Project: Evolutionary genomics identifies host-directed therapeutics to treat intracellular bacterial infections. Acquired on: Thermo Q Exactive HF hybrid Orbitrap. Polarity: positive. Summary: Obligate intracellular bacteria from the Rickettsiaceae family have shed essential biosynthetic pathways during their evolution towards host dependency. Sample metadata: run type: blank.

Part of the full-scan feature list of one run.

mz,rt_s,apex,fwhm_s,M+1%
146.0812,268,6.5e4,32,-
197.1677,269,1.3e5,24,-
213.0869,269,1.1e5,26,-
243.1340,269,1.1e5,22,-
190.1226,269,9.5e4,11,-
524.3343,269,8.8e4,17,-
760.5845,269,7.3e5,5,49
758.5689,269,4.2e5,6,52
196.1800,269,3.1e5,25,-
550.3503,269,2.2e5,21,-
104.1070,269,1.4e5,11,-
718.5738,269,1.3e5,6,56
572.3339,269,8.2e4,17,-
60.0445,270,1.1e6,5,-
75.1002,270,5.7e5,3,-
214.0703,270,1.1e5,13,-
154.1227,270,8.0e4,10,-
530.2876,271,7.4e5,17,-
753.6129,271,2.9e5,5,49
552.2692,271,7.0e4,14,-
60.0576,271,1.6e5,15,-
730.5376,271,1.5e5,6,54
198.1600,272,2.1e5,8,-
732.5533,272,7.5e5,7,43
531.2910,272,2.1e5,17,-
196.2215,272,8.9e4,7,-
551.3533,272,7.3e4,12,-
240.2321,273,1.6e5,6,-
140.9617,274,2.1e5,61,-
214.1449,274,1.4e5,16,-
210.1123,275,6.5e4,20,-
120.0556,275,1.5e5,77,-
84.0808,275,6.0e5,13,-
508.3035,275,3.1e5,16,-
704.5216,275,9.5e4,6,42
522.3190,276,2.9e5,18,31
196.1799,276,2.7e5,14,-
506.2877,276,1.2e5,12,-
706.5370,276,1.0e5,3,72
124.0869,276,7.5e4,9,-
164.1433,276,6.6e4,49,-
127.0866,276,6.6e4,6,-
122.0964,276,5.3e5,92,-
196.1554,276,1.2e5,6,-
196.1188,276,1.1e5,23,-
146.1539,276,9.9e4,5,-
768.5524,276,9.0e4,5,-
250.9999,276,6.8e4,3,-
114.0914,277,8.9e5,17,-
116.1434,277,5.5e5,36,-
134.0812,277,2.4e5,76,-
290.2688,277,1.8e5,23,-
197.1674,277,1.4e5,4,-
509.3067,277,9.5e4,13,-
198.1764,277,3.1e5,176,-
116.0818,277,1.3e5,22,-
214.0991,278,5.3e5,12,-
145.0971,278,9.4e4,11,-
214.1017,278,4.9e5,24,-
60.0576,278,2.0e5,7,-
189.0733,278,3.2e5,9,-
214.0311,278,1.6e5,22,-
214.1085,278,1.4e5,7,-
74.1002,278,9.5e4,5,-
115.0753,279,2.2e5,10,-
528.2715,279,9.5e4,11,36
300.2894,280,1.3e5,3,-
504.2717,281,9.9e4,12,-
214.1052,281,2.2e5,12,-
214.0340,281,1.5e5,3,-
112.0869,281,1.1e5,9,-
196.1205,281,8.0e4,3,-
744.5525,282,7.6e4,3,-
302.3052,282,6.9e4,30,-
214.9727,282,8.1e4,5,-
105.0447,283,6.5e4,10,-
198.9785,283,9.6e4,31,-
236.1490,283,7.5e4,4,-
168.1472,283,6.9e4,4,-
181.9882,283,7.8e5,60,6
274.2739,283,4.2e5,13,19
182.1902,283,2.2e5,19,-
423.2886,283,2.1e5,5,-
738.6468,283,1.6e5,15,-
170.1287,283,8.8e4,12,-
84.0808,284,8.0e5,9,-
114.0914,284,7.8e5,4,-
214.0695,284,1.4e5,10,-
230.2477,284,9.3e4,9,-
718.5374,284,7.0e4,4,-
496.3035,284,6.4e4,13,-
192.1594,284,8.6e5,6,13
224.0666,284,1.3e5,13,-
171.9594,284,1.2e5,32,-
232.2099,284,9.0e4,5,-
117.1467,284,7.5e4,16,-
219.1742,285,2.6e5,33,16
214.1127,285,8.0e4,9,-
345.2747,285,1.2e5,11,-
246.2427,285,1.0e5,20,-
